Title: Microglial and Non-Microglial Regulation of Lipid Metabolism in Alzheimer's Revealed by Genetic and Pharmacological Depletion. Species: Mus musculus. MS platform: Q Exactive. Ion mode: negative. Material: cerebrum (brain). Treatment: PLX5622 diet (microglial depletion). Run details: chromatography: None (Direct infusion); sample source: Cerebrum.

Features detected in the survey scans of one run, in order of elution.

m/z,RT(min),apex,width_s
614.883,0.19,9.8e2,14
659.549,0.19,9.8e2,3
775.934,0.19,9.4e2,5
623.321,0.19,9.4e2,4
617.355,0.19,9.0e2,4
629.373,0.19,8.3e2,5
737.387,0.19,8.3e2,4
619.348,0.19,8.1e2,4
556.302,0.19,8.1e2,6
590.217,0.19,8.0e2,5
621.268,0.19,8.0e2,4
734.387,0.19,7.5e2,4
889.506,0.19,7.5e2,4
551.127,0.19,7.2e2,4
557.238,0.19,6.9e2,4
602.318,0.20,2.2e3,5
738.501,0.20,1.2e3,6
579.224,0.20,1.2e3,6
580.962,0.20,1.1e3,4
908.640,0.20,1.0e3,3
842.931,0.20,1.0e3,4
614.875,0.20,1.0e3,12
689.260,0.20,8.7e2,5
609.323,0.20,8.3e2,6
732.407,0.20,8.3e2,6
708.407,0.20,7.8e2,5
760.475,0.20,7.7e2,4
958.920,0.20,7.5e2,6
577.255,0.21,1.4e3,10
833.552,0.21,7.9e2,5
934.941,0.21,7.4e2,3
800.542,0.21,5.9e2,3
632.328,0.21,5.8e2,3
659.945,0.22,1.2e3,5
724.484,0.22,1.1e3,3
844.605,0.22,8.7e2,3
814.559,0.23,1.3e3,7
820.511,0.23,1.1e3,5
601.360,0.23,7.8e2,6
757.384,0.23,7.2e2,2
634.335,0.23,1.6e3,9
725.350,0.23,1.1e3,4
614.843,0.23,1.1e3,12
610.280,0.23,1.1e3,6
614.864,0.23,1.0e3,5
678.399,0.23,8.4e2,4
736.986,0.23,5.9e2,2
816.574,0.24,3.0e3,5
750.499,0.24,1.1e3,4
614.892,0.24,1.0e3,10
614.834,0.24,9.7e2,14
914.502,0.24,7.5e2,5
857.466,0.24,6.8e2,3
749.492,0.25,1.2e3,5
614.813,0.28,7.5e2,12
677.462,0.32,2.8e2,8
614.824,0.33,7.7e2,14
614.804,0.37,8.3e2,9
615.047,0.37,1.6e2,4
614.774,0.38,1.1e3,3
614.793,0.39,7.7e2,10
615.019,0.39,1.8e2,8
615.006,0.40,2.1e2,10
614.782,0.43,7.1e2,6
583.219,0.45,1.5e4,3
783.274,0.45,1.5e4,2
581.224,0.45,1.5e4,2
595.239,0.45,1.4e4,4
713.229,0.45,1.3e4,2
698.264,0.45,1.3e4,2
575.359,0.45,1.2e4,3
561.199,0.45,1.1e4,4
743.378,0.45,1.1e4,2
559.327,0.45,9.8e3,3
587.285,0.45,9.1e3,4
621.305,0.45,8.4e3,3
601.338,0.45,8.2e3,3
629.262,0.45,8.2e3,4
691.259,0.45,7.7e3,4
661.266,0.46,1.5e4,2
561.233,0.46,1.5e4,2
593.180,0.46,1.4e4,3
688.370,0.46,1.4e4,5
607.313,0.46,1.4e4,3
599.285,0.46,1.4e4,2
565.228,0.46,1.3e4,2
613.301,0.46,1.3e4,2
563.168,0.46,1.3e4,2
617.260,0.46,1.3e4,3
553.221,0.46,1.3e4,2
613.229,0.46,1.2e4,3
558.255,0.46,1.1e4,4
781.278,0.46,1.0e4,2
593.240,0.46,9.9e3,3
645.401,0.46,9.0e3,2
567.208,0.46,8.9e3,3
571.165,0.46,8.5e3,4
622.229,0.46,8.3e3,3
717.170,0.46,8.0e3,3
649.228,0.46,7.9e3,3
701.245,0.46,7.6e3,2
699.229,0.46,7.5e3,3
809.321,0.46,5.9e3,2
559.261,0.47,1.2e4,4
601.374,0.47,8.4e3,3
560.294,0.50,9.3e3,6
938.831,0.51,1.1e4,8
821.855,0.51,1.0e4,7
659.945,0.51,9.3e3,8
587.369,0.51,9.2e3,6
760.468,0.51,8.0e3,7
973.836,0.51,7.0e3,5
696.337,0.51,6.5e3,5
557.334,0.52,1.3e4,7
776.941,0.52,9.3e3,8
795.443,0.52,8.8e3,4
565.518,0.52,7.3e3,4
722.510,0.53,1.5e4,5
881.620,0.53,1.5e4,4
812.443,0.53,1.2e4,4
719.398,0.53,1.1e4,6
655.550,0.54,1.2e4,7
617.330,0.54,1.2e4,7
609.287,0.54,1.1e4,5
554.296,0.54,1.1e4,6
576.953,0.54,1.1e4,6
581.274,0.54,1.1e4,7
934.940,0.54,8.5e3,5
631.346,0.54,8.2e3,7
600.511,0.54,7.6e3,7
665.349,0.54,7.0e3,6
692.941,0.55,1.4e4,8
569.309,0.55,1.0e4,4
910.936,0.55,6.5e3,4
715.503,0.56,1.2e4,4
602.426,0.56,8.5e3,5
608.318,0.57,9.7e3,4
792.935,0.57,8.7e3,6
864.615,0.57,1.4e4,4
867.505,0.57,1.4e4,18
645.448,0.58,1.3e4,11
792.386,0.58,1.3e4,11
783.499,0.58,1.2e4,7
745.556,0.58,1.1e4,8
842.931,0.58,1.1e4,7
711.530,0.58,1.1e4,8
796.542,0.58,9.5e3,6
988.842,0.58,8.2e3,8
779.575,0.61,1.5e4,8
787.565,0.61,1.4e4,8
819.534,0.61,1.4e4,13
679.466,0.61,1.4e4,10
858.620,0.61,1.3e4,10
696.465,0.61,1.3e4,12
713.547,0.61,1.2e4,6
717.524,0.61,1.2e4,9
790.499,0.61,1.1e4,9
834.787,0.61,1.1e4,6
755.576,0.61,9.3e3,7
586.322,0.63,5.5e3,3
569.309,0.64,1.5e4,3
796.444,0.64,1.4e4,6
801.544,0.64,1.4e4,7
666.343,0.64,1.3e4,6
606.377,0.64,1.3e4,6
565.518,0.64,1.2e4,5
722.338,0.64,1.1e4,8
893.534,0.64,1.0e4,3
553.255,0.64,9.9e3,3
563.502,0.64,9.3e3,12
908.535,0.64,1.1e4,8
600.510,0.64,1.0e4,3
647.237,0.65,1.2e4,17
719.398,0.66,1.3e4,5
718.401,0.66,7.7e3,7
593.285,0.67,1.4e4,3
686.855,0.67,1.3e4,4
588.302,0.67,8.8e3,5
861.231,0.67,8.7e3,5
796.542,0.67,8.6e3,5
775.932,0.68,8.8e3,4
749.527,0.69,1.5e4,4
557.334,0.69,1.3e4,4
611.283,0.69,1.2e4,7
866.589,0.69,1.1e4,3
898.505,0.69,8.6e3,7
745.500,0.70,8.6e3,4
617.369,0.72,9.6e3,5
586.322,0.72,8.3e3,4
927.934,0.73,1.2e4,5
655.549,0.73,1.1e4,5
680.361,0.73,8.7e3,6
699.476,0.73,8.1e3,3
563.118,0.73,7.9e3,7
826.514,0.73,7.5e3,4
676.371,0.73,6.7e3,4
727.525,0.74,8.7e3,11
602.426,0.76,1.1e4,12
640.946,0.76,1.1e4,5
608.318,0.78,1.1e4,3
